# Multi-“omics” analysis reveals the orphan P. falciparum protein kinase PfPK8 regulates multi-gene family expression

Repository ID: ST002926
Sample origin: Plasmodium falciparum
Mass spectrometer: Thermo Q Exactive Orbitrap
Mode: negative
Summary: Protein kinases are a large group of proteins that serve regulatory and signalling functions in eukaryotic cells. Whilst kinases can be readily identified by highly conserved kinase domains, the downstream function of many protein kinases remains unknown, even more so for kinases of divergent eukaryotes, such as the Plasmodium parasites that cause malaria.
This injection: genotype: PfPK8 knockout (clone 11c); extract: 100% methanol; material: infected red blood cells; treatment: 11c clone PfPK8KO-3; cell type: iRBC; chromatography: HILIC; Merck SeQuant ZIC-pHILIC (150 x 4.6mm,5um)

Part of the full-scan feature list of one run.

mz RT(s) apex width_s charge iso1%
503.301 746 9.4e4 48 - -
462.140 746 7.5e4 12 - -
217.030 746 6.6e4 11 - -
205.075 746 6.3e4 19 - -
160.062 746 5.8e4 9 - -
120.046 746 5.7e4 16 - -
171.006 746 5.4e4 18 - -
196.074 746 5.2e4 13 - -
273.073 746 4.8e4 10 - -
278.164 746 4.8e4 6 - -
164.035 747 3.5e5 37 - -
631.248 747 1.9e5 16 1 39
289.104 747 1.3e5 13 - -
342.076 747 1.3e5 15 - -
313.042 747 9.0e4 14 - -
265.132 747 8.1e4 32 - -
940.646 747 5.1e4 6 - -
291.210 747 4.9e4 9 - -
219.045 748 4.2e5 31 - -
421.211 748 4.1e5 40 - -
242.115 748 3.4e5 11 - -
98.973 748 2.5e5 5 - -
311.045 748 2.4e5 12 - -
277.132 748 1.8e5 36 - -
423.208 748 1.6e5 39 - -
150.887 748 1.3e5 30 - -
199.001 748 8.3e4 14 - -
294.159 748 7.4e4 13 - -
236.105 748 6.9e4 15 - -
193.051 748 6.2e4 9 - -
363.971 748 5.8e4 13 - -
98.957 748 5.5e4 18 - -
686.117 748 5.3e4 21 - -
361.975 748 5.0e4 9 - -
117.056 748 4.7e4 10 - -
261.138 749 4.4e5 40 - -
152.048 749 4.1e5 11 1 4
112.993 749 3.8e5 12 - -
96.961 749 2.7e5 13 - -
304.016 749 1.7e5 32 - -
243.099 749 1.6e5 24 - -
154.062 749 1.3e5 24 - -
209.995 749 1.2e5 11 - -
597.386 749 1.2e5 41 - -
244.119 749 1.0e5 36 - -
442.194 749 6.6e4 9 - -
188.093 749 6.3e4 4 - -
385.137 749 5.7e4 7 - -
116.035 749 5.0e4 8 - -
225.972 749 4.7e4 8 - -
97.973 750 2.2e5 29 1 15
650.139 750 1.8e5 26 1 50
152.884 750 1.4e5 33 - -
471.215 750 1.4e5 10 2 56
306.013 750 1.1e5 31 - -
456.175 750 1.0e5 11 - -
211.992 750 9.7e4 10 - -
249.138 750 9.5e4 29 - -
293.128 750 8.4e4 38 - -
233.097 750 7.4e4 19 - -
259.093 750 6.3e4 15 - -
864.571 750 6.0e4 6 - -
631.396 750 5.9e4 5 - -
789.549 750 5.8e4 13 - -
688.113 750 5.3e4 10 - -
416.179 750 5.0e4 13 - -
284.775 750 4.5e4 12 - -
160.842 751 3.8e5 6 - -
201.802 751 3.7e5 6 - -
572.080 751 2.9e5 12 1 22
257.151 751 2.8e5 44 - -
368.158 751 1.3e5 16 - -
208.935 751 1.3e5 12 - -
164.838 751 1.1e5 5 - -
295.050 751 1.0e5 6 - -
297.047 751 8.2e4 7 - -
221.155 751 7.1e4 35 - -
210.931 751 5.5e4 7 - -
544.227 751 4.5e4 10 - -
248.054 752 3.9e5 35 - -
366.037 752 6.2e4 9 - -
445.699 752 5.7e4 9 - -
316.115 753 3.4e5 16 1 18
110.899 753 2.1e5 29 - -
196.065 753 1.7e5 32 - -
347.059 753 1.2e5 20 - -
352.092 753 1.2e5 16 - -
325.184 753 7.7e4 20 - -
134.943 753 7.1e4 17 - -
135.945 753 6.7e4 13 - -
154.881 753 5.6e4 24 - -
168.858 753 5.5e4 13 - -
116.081 753 5.4e4 5 - -
210.842 753 5.4e4 16 - -
165.040 754 4.3e5 16 - -
282.084 754 4.0e5 13 1 12
494.189 754 2.5e5 14 1 30
108.902 754 2.4e5 31 - -
132.946 754 2.2e5 18 - -
114.990 754 9.7e4 42 - -
195.976 754 8.9e4 7 - -
788.545 754 7.8e4 127 - -
140.976 754 7.7e4 9 - -
142.973 754 7.1e4 8 - -
230.086 754 7.0e4 17 - -
388.019 754 6.3e4 15 - -
698.079 754 6.1e4 26 - -
193.979 754 5.7e4 7 - -
134.047 754 4.7e4 5 - -
181.039 755 8.8e4 10 - -
311.169 755 8.6e4 123 - -
248.033 755 7.4e4 10 - -
319.990 755 4.5e4 6 - -
287.041 755 4.5e4 5 - -
169.098 756 2.2e5 22 - -
130.889 756 2.1e5 10 1 9
128.892 756 1.8e5 11 - -
146.867 756 8.5e4 13 - -
298.070 756 5.5e4 15 - -
166.861 756 4.7e4 20 - -
417.162 756 4.6e4 17 - -
96.976 757 3.6e5 13 - -
96.964 757 2.7e5 13 - -
98.974 757 2.5e5 8 - -
528.237 757 1.9e5 10 2 45
146.046 757 8.4e4 29 - -
144.870 757 7.9e4 8 - -
488.236 757 7.3e4 60 - -
170.833 758 1.4e5 38 - -
150.033 758 1.3e5 6 - -
197.033 758 5.8e4 10 - -
302.099 758 5.7e4 4 - -
87.009 758 5.3e4 5 - -
598.391 758 5.0e4 11 - -
330.077 758 4.8e4 9 - -
201.088 759 4.0e5 11 1 5
161.057 759 3.9e5 15 - -
320.092 759 2.4e5 13 - -
652.138 759 8.5e4 24 - -
158.082 759 8.2e4 63 - -
152.030 759 5.3e4 7 - -
249.057 759 5.3e4 18 - -
374.132 760 1.5e5 9 - -
258.135 760 1.5e5 42 - -
207.979 760 1.0e5 11 - -
507.082 760 7.8e4 20 - -
357.026 760 6.5e4 10 - -
272.089 760 5.7e4 7 - -
112.976 761 4.2e5 5 - -
132.868 761 4.0e5 43 - -
435.227 761 3.0e5 38 1 29
379.008 761 1.7e5 10 - -
717.476 761 1.3e5 48 1 14
172.831 761 1.0e5 36 - -
209.976 761 1.0e5 10 - -
268.105 761 8.3e4 21 - -
262.141 761 6.5e4 12 - -
218.067 761 6.4e4 12 - -
257.078 761 4.8e4 11 - -
134.865 762 4.0e5 45 - -
145.051 762 1.6e5 55 - -
202.083 762 9.6e4 20 - -
168.836 762 9.2e4 14 - -
237.062 762 7.4e4 11 - -
331.150 762 7.3e4 6 - -
281.127 762 7.1e4 13 - -
154.928 762 5.7e4 14 - -
358.126 762 5.7e4 18 - -
406.232 762 5.2e4 10 - -
139.040 762 4.6e4 13 - -
231.062 763 1.1e5 41 - -
242.140 763 8.5e4 168 - -
96.960 763 8.2e4 10 - -
188.057 763 8.1e4 46 - -
404.015 763 7.2e4 14 - -
279.129 763 6.1e4 8 - -
519.296 763 4.9e4 10 - -
112.992 763 2.7e5 8 - -
136.863 763 1.6e5 42 - -
112.999 763 1.4e5 12 - -
96.980 763 7.1e4 5 - -
142.051 763 5.5e4 49 - -
112.977 764 4.4e5 5 - -
383.074 764 1.6e5 10 1 25
332.110 764 8.4e4 13 - -
112.972 765 1.2e5 18 - -
96.964 765 9.2e4 7 - -
135.030 765 6.2e4 15 - -
269.249 765 5.5e4 81 - -
169.834 765 5.4e4 9 - -
326.065 766 2.1e5 13 1 16
377.114 766 6.1e4 14 - -
152.018 766 6.1e4 5 - -
771.433 766 4.7e4 6 - -
216.043 767 7.5e4 11 - -
158.046 767 5.2e4 15 - -
325.156 767 4.8e4 11 - -
112.979 768 2.6e5 11 - -
162.054 768 5.7e4 8 - -
254.000 769 8.4e4 10 - -
